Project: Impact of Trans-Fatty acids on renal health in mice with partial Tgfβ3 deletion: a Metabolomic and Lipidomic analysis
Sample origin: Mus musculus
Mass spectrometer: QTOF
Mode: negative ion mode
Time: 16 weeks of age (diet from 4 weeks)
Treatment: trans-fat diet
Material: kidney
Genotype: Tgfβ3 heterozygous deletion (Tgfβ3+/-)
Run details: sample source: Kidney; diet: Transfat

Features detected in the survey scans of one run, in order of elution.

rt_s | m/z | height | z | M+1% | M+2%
1969 | 674.958 | 9.7e2 | - | - | -
1969 | 147.961 | 9.6e2 | - | - | -
1969 | 365.887 | 9.3e2 | - | - | -
1969 | 532.017 | 9.1e2 | - | - | -
1969 | 375.951 | 9.0e2 | - | - | -
1969 | 246.935 | 8.8e2 | - | - | -
1970 | 135.903 | 3.0e3 | - | - | -
1970 | 788.944 | 1.9e3 | - | - | -
1970 | 472.968 | 1.4e3 | - | - | -
1970 | 990.943 | 1.4e3 | - | - | -
1970 | 790.956 | 1.4e3 | - | - | -
1970 | 406.858 | 1.3e3 | - | - | -
1970 | 94.981 | 1.3e3 | - | - | -
1970 | 304.983 | 1.2e3 | - | - | -
1970 | 778.955 | 1.2e3 | - | - | -
1970 | 422.971 | 1.2e3 | - | - | -
1970 | 294.987 | 1.2e3 | - | - | -
1970 | 662.957 | 1.1e3 | - | - | -
1970 | 254.929 | 1.1e3 | - | - | -
1970 | 268.983 | 1.0e3 | - | - | -
1970 | 443.830 | 9.7e2 | - | - | -
1970 | 774.951 | 9.7e2 | - | - | -
1970 | 912.940 | 9.7e2 | - | - | -
1970 | 299.932 | 9.1e2 | - | - | -
1970 | 1004.956 | 8.9e2 | - | - | -
1970 | 374.987 | 8.9e2 | - | - | -
1970 | 696.968 | 8.8e2 | - | - | -
1971 | 68.996 | 1.6e3 | - | - | -
1971 | 188.947 | 1.4e3 | - | - | -
1971 | 258.981 | 1.4e3 | - | - | -
1971 | 220.979 | 1.2e3 | - | - | -
1971 | 690.965 | 1.1e3 | - | - | -
1971 | 137.900 | 1.1e3 | - | - | -
1971 | 118.944 | 1.1e3 | - | - | -
1971 | 116.929 | 9.7e2 | - | - | -
1971 | 728.958 | 9.2e2 | - | - | -
1972 | 562.964 | 1.5e3 | - | - | -
1972 | 95.953 | 1.5e3 | - | - | -
1972 | 762.950 | 1.2e3 | - | - | -
1972 | 188.933 | 1.2e3 | - | - | -
1972 | 178.994 | 1.2e3 | - | - | -
1972 | 812.946 | 1.1e3 | - | - | -
1972 | 98.939 | 1.0e3 | - | - | -
1972 | 191.000 | 9.8e2 | - | - | -
1972 | 678.961 | 9.2e2 | - | - | -
1973 | 384.935 | 2.9e3 | - | - | -
1973 | 452.922 | 2.1e3 | - | - | -
1973 | 239.066 | 2.0e3 | - | - | -
1973 | 512.971 | 1.3e3 | - | - | -
1973 | 528.972 | 1.3e3 | - | - | -
1973 | 462.974 | 1.1e3 | - | - | -
1973 | 578.967 | 9.9e2 | - | - | -
1973 | 931.943 | 9.5e2 | - | - | -
1974 | 656.883 | 1.3e3 | - | - | -
1974 | 612.960 | 1.2e3 | - | - | -
1974 | 250.145 | 1.0e3 | - | - | -
1974 | 404.977 | 1.0e3 | - | - | -
1974 | 862.944 | 9.6e2 | - | - | -
1974 | 704.978 | 9.3e2 | - | - | -
1974 | 1024.947 | 9.0e2 | - | - | -
1974 | 178.911 | 8.9e2 | - | - | -
1975 | 666.839 | 1.3e3 | - | - | -
1975 | 628.964 | 1.2e3 | - | - | -
1975 | 792.951 | 9.9e2 | - | - | -
1975 | 104.996 | 8.8e2 | - | - | -
1976 | 398.887 | 2.4e3 | - | - | -
1976 | 588.896 | 1.7e3 | - | - | -
1976 | 344.979 | 1.4e3 | - | - | -
1976 | 466.873 | 1.0e3 | - | - | -
1976 | 734.824 | 9.4e2 | - | - | -
1976 | 353.202 | 9.0e2 | - | - | -
1977 | 330.898 | 2.5e3 | - | - | -
1977 | 904.964 | 1.2e3 | - | - | -
1977 | 682.792 | 9.8e2 | - | - | -
1977 | 574.970 | 8.8e2 | - | - | -
1978 | 464.878 | 2.0e3 | - | - | -
1978 | 712.955 | 1.2e3 | - | - | -
1978 | 736.826 | 9.5e2 | - | - | -
1979 | 106.926 | 1.7e3 | - | - | -
1980 | 668.838 | 1.4e3 | - | - | -
1980 | 143.937 | 1.1e3 | - | - | -
1981 | 188.940 | 1.5e3 | - | - | -
1981 | 680.794 | 1.4e3 | - | - | -
1982 | 262.912 | 1.7e3 | - | - | -
1982 | 442.884 | 8.8e2 | - | - | -
1983 | 130.941 | 3.2e3 | - | - | -
1983 | 260.916 | 2.7e3 | - | - | -
1983 | 546.817 | 1.2e3 | - | - | -
1984 | 612.808 | 1.4e3 | - | - | -
1984 | 206.874 | 8.9e2 | - | - | -
1985 | 86.952 | 2.4e3 | - | - | -
1985 | 476.833 | 2.1e3 | - | - | -
1985 | 926.949 | 9.9e2 | - | - | -
1986 | 544.820 | 1.8e3 | - | - | -
1986 | 678.795 | 1.3e3 | 1 | 50 | -
1986 | 132.934 | 1.2e3 | - | - | -
1986 | 594.837 | 1.1e3 | - | - | -
1986 | 475.837 | 9.7e2 | - | - | -
1986 | 274.865 | 9.3e2 | - | - | -
1987 | 136.895 | 1.9e3 | - | - | -
1987 | 1036.993 | 1.6e3 | - | - | -
1987 | 532.865 | 1.5e3 | - | - | -
1987 | 408.844 | 1.1e3 | - | - | -
1987 | 480.826 | 9.1e2 | - | - | -
1988 | 528.849 | 9.7e2 | - | - | -
1988 | 410.841 | 9.2e2 | - | - | -
1989 | 344.855 | 1.2e3 | - | - | -
1989 | 539.824 | 9.0e2 | - | - | -
1990 | 214.912 | 1.7e3 | - | - | -
1990 | 88.945 | 1.5e3 | - | - | -
1990 | 473.837 | 1.2e3 | - | - | -
1990 | 120.898 | 1.0e3 | - | - | -
1990 | 1049.933 | 9.1e2 | - | - | -
1990 | 624.763 | 9.0e2 | - | - | -
1991 | 148.939 | 1.3e3 | - | - | -
1991 | 746.781 | 1.0e3 | - | - | -
1991 | 795.720 | 9.3e2 | - | - | -
1991 | 461.880 | 9.2e2 | - | - | -
1992 | 474.834 | 2.1e3 | - | - | -
1992 | 138.891 | 1.4e3 | - | - | -
1993 | 342.855 | 3.1e3 | - | - | -
1993 | 1023.976 | 2.9e3 | - | - | -
1993 | 610.808 | 1.5e3 | - | - | -
1993 | 600.852 | 1.5e3 | - | - | -
1993 | 662.821 | 1.1e3 | - | - | -
1993 | 748.781 | 1.1e3 | - | - | -
1993 | 346.911 | 9.7e2 | - | - | -
1994 | 478.829 | 1.5e3 | - | - | -
1994 | 592.901 | 1.3e3 | - | - | -
1994 | 642.898 | 1.3e3 | - | - | -
1994 | 892.944 | 9.3e2 | - | - | -
1994 | 116.879 | 8.8e2 | - | - | -
1995 | 542.905 | 1.1e3 | - | - | -
1995 | 742.890 | 9.4e2 | - | - | -
1996 | 614.804 | 1.0e3 | - | - | -
1996 | 206.972 | 9.7e2 | - | - | -
1997 | 458.862 | 1.3e3 | - | - | -
1997 | 296.913 | 1.1e3 | - | - | -
1997 | 792.883 | 9.3e2 | - | - | -
1998 | 161.894 | 3.1e3 | - | - | -
1998 | 203.973 | 2.4e3 | - | - | -
1999 | 173.963 | 1.2e3 | - | - | -
1999 | 842.947 | 1.0e3 | - | - | -
1999 | 362.947 | 1.0e3 | - | - | -
1999 | 492.906 | 8.8e2 | - | - | -
2000 | 344.861 | 1.3e3 | - | - | -
2000 | 328.875 | 9.2e2 | - | - | -
2003 | 539.896 | 1.4e3 | - | - | -
2003 | 268.897 | 1.1e3 | - | - | -
2004 | 145.895 | 3.0e3 | - | - | -
2004 | 139.892 | 2.1e3 | - | - | -
2004 | 351.904 | 1.7e3 | - | - | -
2004 | 141.890 | 1.2e3 | - | - | -
2004 | 642.961 | 1.1e3 | - | - | -
2004 | 676.791 | 9.3e2 | - | - | -
2004 | 692.894 | 9.0e2 | - | - | -
2005 | 217.952 | 2.1e3 | - | - | -
2005 | 471.836 | 1.7e3 | - | - | -
2005 | 376.926 | 1.4e3 | - | - | -
2005 | 171.946 | 9.8e2 | - | - | -
2006 | 186.934 | 3.0e3 | - | - | -
2006 | 176.909 | 2.6e3 | - | - | -
2006 | 337.863 | 2.5e3 | - | - | -
2006 | 203.941 | 2.2e3 | - | - | -
2006 | 472.832 | 2.0e3 | - | - | -
2006 | 174.908 | 2.0e3 | - | - | -
2006 | 129.937 | 1.8e3 | - | - | -
2006 | 96.939 | 1.8e3 | - | - | -
2006 | 173.909 | 1.8e3 | - | - | -
2006 | 170.912 | 1.7e3 | - | - | -
2006 | 483.856 | 1.5e3 | - | - | -
2006 | 157.931 | 1.4e3 | - | - | -
2006 | 406.851 | 1.2e3 | - | - | -
2006 | 113.941 | 1.2e3 | - | - | -
2006 | 1075.616 | 1.1e3 | - | - | -
2006 | 620.767 | 1.1e3 | - | - | -
2006 | 540.819 | 1.0e3 | - | - | -
2006 | 514.879 | 9.9e2 | - | - | -
2006 | 143.944 | 9.7e2 | - | - | -
2006 | 608.802 | 9.6e2 | - | - | -
2007 | 142.896 | 3.1e3 | - | - | -
2007 | 57.962 | 2.8e3 | - | - | -
2007 | 231.931 | 2.7e3 | - | - | -
2007 | 187.942 | 2.6e3 | - | - | -
2007 | 349.904 | 2.5e3 | - | - | -
2007 | 206.942 | 2.4e3 | - | - | -
2007 | 334.867 | 2.4e3 | - | - | -
2007 | 200.940 | 2.1e3 | - | - | -
2007 | 326.879 | 1.6e3 | - | - | -
2007 | 512.874 | 1.3e3 | - | - | -
2007 | 672.778 | 1.2e3 | - | - | -
2007 | 403.852 | 1.2e3 | - | - | -
2007 | 172.910 | 1.0e3 | - | - | -
2008 | 144.943 | 3.2e3 | - | - | -
2008 | 303.913 | 2.9e3 | - | - | -
2008 | 148.901 | 2.5e3 | - | - | -
2008 | 481.857 | 1.6e3 | - | - | -
2008 | 440.887 | 1.5e3 | - | - | -
2008 | 602.791 | 1.5e3 | - | - | -
2008 | 666.768 | 1.4e3 | - | - | -
2008 | 534.805 | 1.2e3 | - | - | -
2008 | 606.796 | 1.1e3 | - | - | -
2008 | 656.805 | 1.1e3 | - | - | -
2009 | 388.874 | 2.4e3 | - | - | -
2009 | 308.907 | 2.3e3 | - | - | -
2009 | 418.894 | 2.1e3 | - | - | -
2009 | 144.958 | 1.9e3 | - | - | -
2009 | 372.900 | 1.9e3 | - | - | -
2009 | 465.821 | 1.9e3 | - | - | -
2009 | 456.860 | 1.8e3 | - | - | -
2009 | 272.959 | 1.7e3 | - | - | -
2009 | 97.946 | 1.6e3 | - | - | -
2009 | 526.851 | 1.6e3 | - | - | -
2009 | 318.892 | 1.5e3 | - | - | -
2009 | 536.809 | 1.5e3 | - | - | -
2009 | 586.818 | 1.5e3 | - | - | -
2009 | 502.852 | 1.5e3 | - | - | -
2009 | 178.911 | 1.5e3 | - | - | -
2009 | 538.806 | 1.3e3 | - | - | -
2009 | 380.922 | 1.1e3 | - | - | -
2009 | 387.877 | 1.1e3 | - | - | -
2009 | 454.843 | 9.7e2 | - | - | -
2009 | 56.964 | 8.9e2 | - | - | -
2010 | 450.845 | 3.3e3 | - | - | -
2010 | 278.912 | 3.0e3 | - | - | -
2010 | 466.823 | 3.0e3 | - | - | -
2010 | 276.896 | 2.9e3 | - | - | -
2010 | 177.957 | 2.7e3 | - | - | -
2010 | 232.893 | 2.6e3 | - | - | -
2010 | 70.999 | 2.2e3 | - | - | -
2010 | 178.952 | 2.0e3 | - | - | -
2010 | 452.845 | 2.0e3 | - | - | -
2010 | 137.899 | 1.9e3 | - | - | -
2010 | 163.978 | 1.8e3 | - | - | -
2010 | 449.847 | 1.7e3 | - | - | -
2010 | 219.952 | 1.7e3 | - | - | -
2010 | 800.956 | 1.7e3 | - | - | -
2010 | 598.779 | 1.4e3 | - | - | -
2010 | 97.005 | 1.4e3 | - | - | -
2010 | 604.793 | 1.4e3 | - | - | -
2010 | 648.791 | 1.4e3 | - | - | -
2010 | 470.824 | 1.3e3 | - | - | -
2010 | 436.868 | 1.3e3 | - | - | -
2010 | 580.804 | 1.3e3 | - | - | -
2010 | 518.831 | 1.2e3 | - | - | -
2010 | 601.793 | 1.1e3 | - | - | -
2010 | 570.843 | 1.1e3 | - | - | -
2010 | 619.775 | 1.0e3 | - | - | -
2010 | 682.742 | 9.1e2 | - | - | -
2011 | 294.886 | 2.7e3 | - | - | -
2011 | 122.931 | 2.4e3 | - | - | -
2011 | 468.826 | 2.3e3 | - | - | -
2011 | 92.903 | 2.2e3 | - | - | -
2011 | 86.977 | 2.1e3 | - | - | -
2011 | 312.857 | 2.0e3 | - | - | -
2011 | 309.860 | 1.9e3 | - | - | -
2011 | 140.995 | 1.7e3 | - | - | -
2011 | 439.816 | 1.6e3 | - | - | -
2011 | 900.949 | 1.5e3 | - | - | -
2011 | 596.782 | 1.4e3 | - | - | -
2011 | 435.818 | 1.3e3 | - | - | -
2011 | 956.966 | 1.3e3 | - | - | -
2011 | 344.866 | 1.2e3 | - | - | -
2011 | 116.898 | 1.1e3 | - | - | -
2011 | 616.764 | 1.1e3 | - | - | -
2011 | 274.957 | 9.6e2 | - | - | -
2012 | 426.968 | 3.1e3 | - | - | -
2012 | 138.907 | 2.9e3 | - | - | -
2012 | 120.938 | 2.8e3 | - | - | -
2012 | 275.903 | 2.5e3 | - | - | -
2012 | 263.867 | 2.5e3 | - | - | -
2012 | 207.919 | 2.4e3 | - | - | -
2012 | 148.955 | 2.2e3 | - | - | -
2012 | 482.811 | 2.2e3 | - | - | -
2012 | 208.985 | 2.0e3 | - | - | -
2012 | 213.916 | 2.0e3 | - | - | -
2012 | 211.919 | 1.9e3 | - | - | -
2012 | 150.962 | 1.8e3 | - | - | -
2012 | 421.840 | 1.7e3 | - | - | -
2012 | 505.803 | 1.6e3 | - | - | -
2012 | 303.862 | 1.6e3 | - | - | -
2012 | 306.860 | 1.6e3 | - | - | -
2012 | 453.789 | 1.6e3 | - | - | -
2012 | 988.930 | 1.5e3 | - | - | -
2012 | 305.863 | 1.5e3 | - | - | -
2012 | 455.792 | 1.5e3 | - | - | -
2012 | 162.933 | 1.5e3 | - | - | -
2012 | 567.776 | 1.4e3 | - | - | -
2012 | 215.867 | 1.4e3 | - | - | -
2012 | 171.875 | 1.3e3 | - | - | -
2012 | 118.896 | 1.3e3 | - | - | -
2012 | 179.903 | 1.3e3 | - | - | -
2012 | 286.955 | 1.3e3 | - | - | -
2012 | 137.873 | 1.2e3 | - | - | -
2012 | 478.822 | 1.2e3 | - | - | -
2012 | 436.819 | 1.1e3 | - | - | -
2012 | 511.828 | 1.1e3 | - | - | -
2012 | 153.901 | 1.1e3 | - | - | -
2012 | 635.759 | 1.1e3 | - | - | -
2012 | 119.932 | 9.6e2 | - | - | -
2013 | 172.868 | 3.0e3 | - | - | -
2013 | 202.929 | 2.8e3 | - | - | -
2013 | 182.897 | 2.7e3 | - | - | -
2013 | 938.932 | 2.4e3 | - | - | -
2013 | 114.949 | 2.1e3 | - | - | -
2013 | 118.943 | 1.8e3 | - | - | -
2013 | 166.924 | 1.8e3 | - | - | -
2013 | 201.894 | 1.8e3 | - | - | -
2013 | 123.901 | 1.7e3 | - | - | -
2013 | 972.934 | 1.6e3 | - | - | -
2013 | 1065.993 | 1.5e3 | - | - | -
2013 | 528.973 | 1.5e3 | - | - | -
2013 | 330.886 | 1.2e3 | - | - | -
2013 | 243.891 | 1.2e3 | - | - | -
2013 | 98.939 | 1.1e3 | - | - | -
2013 | 88.934 | 1.1e3 | - | - | -
2013 | 824.948 | 1.1e3 | - | - | -
2013 | 1038.927 | 9.1e2 | - | - | -
2014 | 378.981 | 3.2e3 | - | - | -
2014 | 142.993 | 3.1e3 | - | - | -
2014 | 890.950 | 3.1e3 | - | - | -
2014 | 394.975 | 2.8e3 | - | - | -
2014 | 672.955 | 2.7e3 | - | - | -
2014 | 722.952 | 2.6e3 | - | - | -
2014 | 822.945 | 2.6e3 | - | - | -
2014 | 422.971 | 2.5e3 | - | - | -
2014 | 872.941 | 2.5e3 | - | - | -
2014 | 128.900 | 2.3e3 | - | - | -
2014 | 522.965 | 2.2e3 | - | - | -
2014 | 428.977 | 2.2e3 | - | - | -
2014 | 572.963 | 2.2e3 | - | - | -
2014 | 622.959 | 2.2e3 | - | - | -
2014 | 690.964 | 2.0e3 | - | - | -
2014 | 772.948 | 2.0e3 | - | - | -
2014 | 1019.957 | 2.0e3 | - | - | -
2014 | 472.968 | 1.9e3 | - | - | -
2014 | 922.938 | 1.9e3 | - | - | -
2014 | 578.968 | 1.8e3 | - | - | -
2014 | 1040.941 | 1.8e3 | - | - | -
2014 | 478.975 | 1.7e3 | - | - | -
2014 | 704.980 | 1.7e3 | - | - | -
2014 | 640.968 | 1.7e3 | - | - | -
2014 | 372.976 | 1.7e3 | - | - | -
2014 | 248.884 | 1.6e3 | - | - | -
2014 | 178.993 | 1.5e3 | - | - | -
2014 | 678.961 | 1.5e3 | - | - | -
2014 | 308.979 | 1.4e3 | - | - | -
2014 | 322.978 | 1.4e3 | - | - | -
2014 | 1115.990 | 1.4e3 | - | - | -
2014 | 728.960 | 1.3e3 | - | - | -
2014 | 874.944 | 1.3e3 | - | - | -
2014 | 344.979 | 1.2e3 | - | - | -
2014 | 1022.931 | 1.2e3 | - | - | -
2015 | 840.955 | 3.2e3 | - | - | -
2015 | 240.855 | 3.0e3 | - | - | -
2015 | 940.948 | 3.0e3 | - | - | -
2015 | 95.953 | 3.0e3 | - | - | -
2015 | 296.989 | 2.8e3 | - | - | -
2015 | 244.984 | 2.7e3 | - | - | -
2015 | 270.865 | 2.6e3 | - | - | -
2015 | 790.957 | 2.6e3 | - | - | -
2015 | 990.943 | 2.5e3 | - | - | -
2015 | 740.960 | 2.1e3 | - | - | -
2015 | 258.984 | 2.1e3 | - | - | -
2015 | 272.865 | 1.7e3 | - | - | -
2015 | 203.890 | 1.7e3 | - | - | -
2015 | 628.964 | 1.6e3 | - | - | -
2015 | 754.977 | 1.6e3 | - | - | -
2015 | 804.973 | 1.6e3 | - | - | -
2015 | 654.983 | 1.4e3 | - | - | -
2015 | 904.966 | 1.4e3 | - | - | -
2015 | 401.876 | 1.3e3 | - | - | -
2015 | 117.936 | 1.2e3 | - | - | -
2015 | 778.955 | 1.2e3 | - | - | -
2015 | 789.946 | 1.2e3 | - | - | -
2015 | 302.927 | 1.1e3 | - | - | -
2015 | 283.855 | 1.1e3 | - | - | -
2015 | 450.976 | 1.0e3 | - | - | -
2016 | 218.890 | 3.3e3 | - | - | -
2016 | 235.858 | 3.3e3 | - | - | -
2016 | 93.035 | 3.2e3 | - | - | -
2016 | 218.985 | 2.8e3 | - | - | -
2016 | 293.901 | 2.8e3 | - | - | -
2016 | 650.966 | 2.8e3 | - | - | -
2016 | 600.969 | 2.8e3 | - | - | -
2016 | 367.920 | 2.7e3 | - | - | -
2016 | 166.834 | 2.7e3 | - | - | -
2016 | 189.859 | 2.6e3 | - | - | -
2016 | 397.227 | 2.4e3 | - | - | -
2016 | 550.973 | 2.2e3 | - | - | -
2016 | 292.903 | 2.1e3 | - | - | -
2016 | 124.890 | 1.9e3 | - | - | -
2016 | 854.969 | 1.7e3 | - | - | -
2016 | 107.907 | 1.7e3 | - | - | -
2016 | 145.864 | 1.6e3 | - | - | -
2016 | 297.827 | 1.5e3 | - | - | -
2016 | 139.007 | 1.5e3 | - | - | -
2016 | 500.976 | 1.5e3 | - | - | -
2016 | 191.860 | 1.5e3 | - | - | -
2016 | 122.976 | 1.4e3 | - | - | -
